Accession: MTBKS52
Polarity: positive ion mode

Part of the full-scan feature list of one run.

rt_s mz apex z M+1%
986 419.311 1.4e1 - -
986 552.541 6.2e1 - -
986 567.558 4.3e1 - -
986 560.512 3.5e1 - -
986 706.716 3.1e1 - -
986 613.184 3.1e1 - -
986 558.498 2.7e1 - -
986 509.475 2.2e1 - -
986 487.365 1.6e1 - -
986 500.525 1.6e1 - -
987 624.633 5.8e1 - -
987 684.627 3.5e1 - -
987 563.535 3.2e1 - -
987 641.553 2.7e1 - -
987 513.519 1.2e1 - -
987 568.584 5.5e1 - -
987 612.630 3.8e1 - -
987 496.474 2.9e1 - -
987 338.340 2.5e1 - -
987 544.488 2.0e1 - -
987 707.733 1.7e1 - -
988 684.638 3.6e1 - -
988 146.981 3.5e1 - -
988 273.169 3.4e1 - -
988 561.508 3.0e1 - -
988 691.681 2.6e1 - -
988 625.200 2.2e1 - -
988 646.626 6.0e1 - -
988 609.601 4.7e1 - -
988 577.546 4.5e1 - -
988 688.660 4.5e1 - -
988 567.572 3.6e1 - -
988 539.535 2.8e1 - -
988 563.522 2.8e1 - -
988 521.475 2.5e1 - -
988 927.242 1.9e1 - -
988 770.726 1.7e1 - -
988 102.089 1.5e1 - -
988 436.371 1.4e1 - -
988 780.752 1.2e1 - -
989 621.615 4.8e1 - -
989 692.689 4.8e1 - -
989 265.966 4.3e1 - -
989 670.619 4.2e1 - -
989 229.137 3.3e1 - -
989 535.494 3.2e1 - -
989 702.676 3.0e1 - -
989 570.599 3.0e1 - -
989 627.558 2.5e1 - -
989 541.546 2.0e1 - -
989 185.115 1.6e1 - -
989 391.283 1.5e1 - -
989 633.601 4.9e1 - -
989 591.551 4.1e1 - -
989 642.592 3.6e1 - -
989 708.700 2.8e1 - -
989 813.514 2.2e1 - -
989 687.649 2.1e1 - -
989 626.193 1.9e1 - -
989 616.133 1.9e1 - -
989 504.454 1.5e1 - -
990 664.654 5.4e1 - -
990 631.592 4.5e1 - -
990 605.571 4.2e1 - -
990 601.543 3.8e1 - -
990 557.480 1.4e1 - -
990 690.680 5.4e1 - -
990 652.663 4.3e1 - -
990 679.674 3.6e1 - -
990 712.682 2.2e1 - -
990 532.482 2.1e1 - -
991 273.165 3.7e1 - -
991 510.501 3.4e1 - -
991 229.142 3.2e1 - -
991 555.557 3.2e1 - -
991 427.294 2.3e1 - -
991 619.593 5.1e1 - -
991 623.620 4.7e1 - -
991 691.668 4.1e1 - -
991 718.695 3.7e1 - -
991 507.446 1.9e1 - -
992 588.544 5.0e1 - -
992 441.306 3.6e1 - -
992 680.698 3.6e1 - -
992 665.667 3.4e1 - -
992 158.966 3.3e1 - -
992 667.677 2.7e1 - -
992 533.473 2.5e1 - -
992 301.151 1.9e1 - -
992 619.582 5.7e1 - -
992 595.593 4.8e1 - -
992 526.525 3.6e1 - -
992 641.582 3.4e1 - -
992 689.652 3.4e1 - -
992 686.661 3.2e1 - -
992 587.524 3.1e1 - -
992 498.498 3.0e1 - -
992 695.622 2.1e1 - -
992 469.918 1.8e1 - -
992 470.470 1.5e1 - -
992 555.460 1.3e1 - -
992 236.982 1.3e1 - -
993 649.644 5.7e1 - -
993 656.608 4.9e1 - -
993 581.569 4.0e1 - -
993 637.638 3.4e1 - -
993 129.987 3.4e1 - -
993 584.612 2.6e1 - -
993 693.687 2.4e1 - -
993 612.646 2.3e1 - -
993 710.658 2.3e1 - -
993 747.684 1.7e1 - -
993 170.096 1.6e1 - -
993 478.441 1.3e1 - -
993 623.630 4.7e1 - -
993 681.722 1.8e1 - -
993 521.485 1.6e1 - -
993 603.417 1.4e1 - -
994 538.531 6.0e1 1 47
994 554.563 5.9e1 - -
994 572.509 2.5e1 - -
994 559.488 2.2e1 - -
994 124.088 1.5e1 - -
994 397.286 1.5e1 - -
994 745.623 1.4e1 - -
994 466.415 1.3e1 - -
994 536.507 5.0e1 - -
994 631.584 4.2e1 - -
994 732.713 3.5e1 - -
994 512.510 3.3e1 - -
994 714.692 3.2e1 - -
994 587.509 3.1e1 - -
994 508.478 2.9e1 - -
994 304.971 2.4e1 - -
994 754.702 2.0e1 - -
995 647.614 4.3e1 - -
995 560.514 3.5e1 - -
995 675.657 3.2e1 - -
995 626.561 2.8e1 - -
995 510.493 2.5e1 - -
995 740.692 2.0e1 - -
995 494.469 2.0e1 - -
995 937.572 1.8e1 - -
995 527.539 1.6e1 - -
995 713.680 1.6e1 - -
995 635.621 5.4e1 - -
995 548.515 4.4e1 - -
995 441.312 4.1e1 - -
995 520.489 3.1e1 - -
995 569.584 2.8e1 - -
995 726.682 2.5e1 - -
995 639.669 2.2e1 - -
995 557.462 1.6e1 - -
995 497.476 1.6e1 - -
995 612.189 1.5e1 - -
996 540.548 4.9e1 - -
996 158.964 3.7e1 - -
996 683.625 2.2e1 - -
996 487.364 2.0e1 - -
996 680.667 4.2e1 - -
996 718.697 3.4e1 - -
996 684.633 3.2e1 - -
996 401.936 1.8e1 - -
996 469.934 1.6e1 - -
996 821.553 1.2e1 - -
996 503.410 1.2e1 - -
997 624.640 5.7e1 - -
997 563.531 3.5e1 - -
997 471.332 2.6e1 - -
997 112.019 1.8e1 - -
997 690.686 4.4e1 - -
997 595.587 4.3e1 - -
997 666.686 4.1e1 - -
997 695.632 2.5e1 - -
997 761.736 2.1e1 - -
997 112.085 1.4e1 - -
998 698.643 2.9e1 - -
998 139.990 1.7e1 - -
998 658.627 5.1e1 - -
998 561.501 3.5e1 - -
998 586.525 3.3e1 - -
998 559.388 1.2e1 - -
999 167.036 3.9e1 - -
999 583.606 3.5e1 - -
999 637.646 3.2e1 - -
999 215.124 3.2e1 - -
999 500.504 1.9e1 - -
999 130.160 1.2e1 - -
1000 436.339 5.7e1 - -
1000 551.531 3.4e1 - -
1000 429.239 2.8e1 - -
1000 261.149 2.7e1 - -
1000 494.459 2.6e1 - -
1000 541.558 2.4e1 - -
1000 498.503 2.2e1 - -
1000 653.667 2.0e1 - -
1000 102.087 1.8e1 - -
1000 519.456 1.7e1 - -
1000 486.500 1.4e1 - -
1000 635.626 5.0e1 - -
1000 504.451 1.5e1 - -
1001 678.683 4.8e1 - -
1001 600.543 4.5e1 - -
1001 524.519 4.2e1 - -
1001 642.586 4.1e1 - -
1001 704.693 3.9e1 - -
1001 656.610 3.6e1 - -
1001 217.106 1.8e1 - -
1001 273.168 5.0e1 - -
1001 544.487 1.6e1 - -
1002 660.642 5.1e1 - -
1002 607.595 4.9e1 - -
1002 577.539 4.5e1 - -
1002 673.635 3.0e1 - -
1002 215.128 2.7e1 - -
1002 506.465 2.1e1 - -
1002 516.443 1.8e1 - -
1002 197.980 1.4e1 - -
1002 676.669 5.7e1 - -
1002 616.571 5.5e1 - -
1002 631.591 4.9e1 - -
1002 430.912 2.0e1 - -
1003 635.617 5.0e1 - -
1003 718.712 3.7e1 - -
1003 102.128 3.4e1 - -
1003 572.512 2.9e1 - -
1003 547.491 2.6e1 - -
1003 532.478 2.4e1 - -
1003 500.514 1.8e1 - -
1003 503.426 1.3e1 - -
1003 638.643 4.8e1 - -
1003 663.647 4.4e1 - -
1003 692.697 3.8e1 - -
1003 129.987 3.6e1 - -
1003 651.655 3.4e1 - -
1003 654.625 2.8e1 - -
1003 533.476 2.4e1 - -
1003 112.088 1.7e1 - -
1003 729.713 1.5e1 - -
1004 633.604 6.0e1 - -
1004 536.515 4.8e1 - -
1004 614.564 3.6e1 - -
1004 732.693 3.2e1 - -
1004 655.592 3.0e1 - -
1004 726.697 2.0e1 - -
1004 855.210 1.8e1 - -
1004 359.239 1.2e1 - -
1004 326.876 1.2e1 - -
1004 593.575 4.8e1 - -
1004 537.506 3.2e1 - -
1004 102.126 2.5e1 - -
1004 513.513 2.1e1 - -
1004 399.306 2.1e1 - -
1004 514.529 1.8e1 - -
1005 602.563 5.1e1 - -
1005 644.607 5.0e1 - -
1005 588.550 4.5e1 - -
1005 939.603 3.9e1 - -
1005 686.643 3.6e1 - -
1005 642.579 3.6e1 - -
1005 683.636 3.3e1 - -
1005 718.702 3.0e1 - -
1005 587.524 2.9e1 - -
1005 415.277 2.4e1 - -
1005 515.359 2.2e1 - -
1005 217.101 2.2e1 - -
1005 660.625 5.8e1 - -
1005 628.573 4.6e1 - -
1005 633.613 4.1e1 - -
1005 129.989 3.8e1 - -
1005 728.680 3.2e1 - -
1005 586.524 3.2e1 - -
1005 535.499 2.7e1 - -
1005 229.140 2.5e1 - -
1005 482.455 2.3e1 - -
1005 528.544 2.0e1 - -
1005 484.482 1.7e1 - -
1005 365.885 1.3e1 - -
1006 649.636 5.8e1 - -
1006 657.601 3.9e1 - -
1006 671.612 3.6e1 - -
1006 629.572 3.4e1 - -
1006 553.538 2.7e1 - -
1006 542.560 2.5e1 - -
1006 691.696 2.2e1 - -
1006 566.894 2.2e1 - -
1006 495.461 1.7e1 - -
1006 784.719 1.6e1 - -
1006 624.638 5.6e1 - -
1006 696.656 4.5e1 - -
1006 146.982 3.0e1 - -
1006 730.687 2.9e1 - -
1006 572.494 2.5e1 - -
1006 713.671 2.1e1 - -
1006 383.275 1.3e1 - -
1007 678.671 5.4e1 - -
1007 545.491 2.9e1 - -
1007 304.976 2.9e1 - -
1007 570.486 2.4e1 - -
1007 236.981 1.6e1 - -
1007 616.580 5.1e1 - -
1007 538.164 4.8e1 - -
1007 542.120 4.4e1 - -
1007 603.558 4.3e1 - -
1007 670.620 3.5e1 - -
1007 560.519 3.2e1 - -
1007 520.486 3.1e1 - -
1007 583.591 2.9e1 - -
1007 539.159 2.5e1 - -
1008 674.648 4.9e1 - -
1008 656.609 4.2e1 - -
1008 821.536 2.5e1 - -
1008 550.173 1.4e1 - -
1008 301.153 1.3e1 - -
1008 538.525 5.8e1 - -
1008 690.678 5.3e1 - -
1008 565.547 4.4e1 - -
1008 677.660 3.9e1 - -
1008 601.535 3.5e1 - -
1008 600.546 3.2e1 - -
1008 621.427 3.0e1 - -
1008 539.521 2.5e1 - -
1008 136.025 1.1e1 - -
1009 625.647 2.5e1 - -
1009 555.565 2.0e1 - -
1009 548.513 4.9e1 - -
1009 524.508 3.7e1 - -
1009 619.454 1.7e1 - -
1009 457.327 1.6e1 - -
1010 427.291 3.9e1 - -
1010 623.523 3.9e1 - -
1010 430.917 2.9e1 - -
1010 627.561 2.9e1 - -
1010 726.687 2.9e1 - -
1010 559.487 2.7e1 - -
1010 584.619 2.6e1 - -
1010 752.731 1.4e1 - -
1010 326.881 1.4e1 - -
1010 751.693 1.2e1 - -
1010 658.619 5.2e1 - -
1010 619.593 4.8e1 - -
1010 659.621 4.1e1 - -
1010 716.703 3.8e1 - -
1010 689.669 3.0e1 - -
1010 542.569 2.2e1 - -
1010 523.496 2.0e1 - -
1010 537.914 1.3e1 - -
1011 645.608 4.8e1 - -
1011 626.576 4.6e1 - -
1011 522.504 3.5e1 - -
1011 698.644 3.2e1 - -
1011 496.491 2.4e1 - -
1011 487.354 1.8e1 - -
1011 492.441 1.6e1 - -
1011 776.727 1.5e1 - -
1011 554.558 5.8e1 - -
1011 656.598 5.2e1 - -
1011 644.599 5.0e1 - -
1011 647.616 4.7e1 - -
1011 563.525 3.8e1 - -
1011 586.529 3.2e1 - -
1011 736.713 2.5e1 - -
1011 735.712 2.1e1 - -
1011 217.105 2.0e1 - -
1012 533.477 1.9e1 - -
1012 401.931 1.6e1 - -
1012 112.085 1.2e1 - -
1012 560.512 4.4e1 - -
1012 675.645 4.1e1 - -
1012 700.656 3.7e1 - -
1012 547.491 3.4e1 - -
1012 229.143 3.3e1 - -
1012 615.554 3.3e1 - -
1012 394.300 2.2e1 - -
1012 786.747 1.8e1 - -
1012 742.715 1.8e1 - -
1013 635.615 4.6e1 - -
1013 669.604 3.2e1 - -
1013 561.510 3.1e1 - -
1013 555.573 2.4e1 - -
1013 528.541 2.1e1 - -
1013 513.507 1.5e1 - -
1013 861.665 1.2e1 - -
1013 637.636 5.9e1 - -
1013 651.653 4.0e1 - -
1013 659.614 3.7e1 - -
1013 641.578 3.6e1 - -
1013 621.424 1.9e1 - -
1014 576.545 6.2e1 - -
1014 702.671 4.6e1 - -
1014 589.543 3.9e1 - -
1014 427.285 3.8e1 - -
1014 526.523 3.6e1 - -
1014 573.506 3.5e1 - -
1014 546.492 3.1e1 - -
1014 575.517 2.9e1 - -
1014 508.944 1.5e1 - -
1014 326.878 1.4e1 - -
1014 680.667 5.4e1 - -
1014 591.558 5.4e1 - -
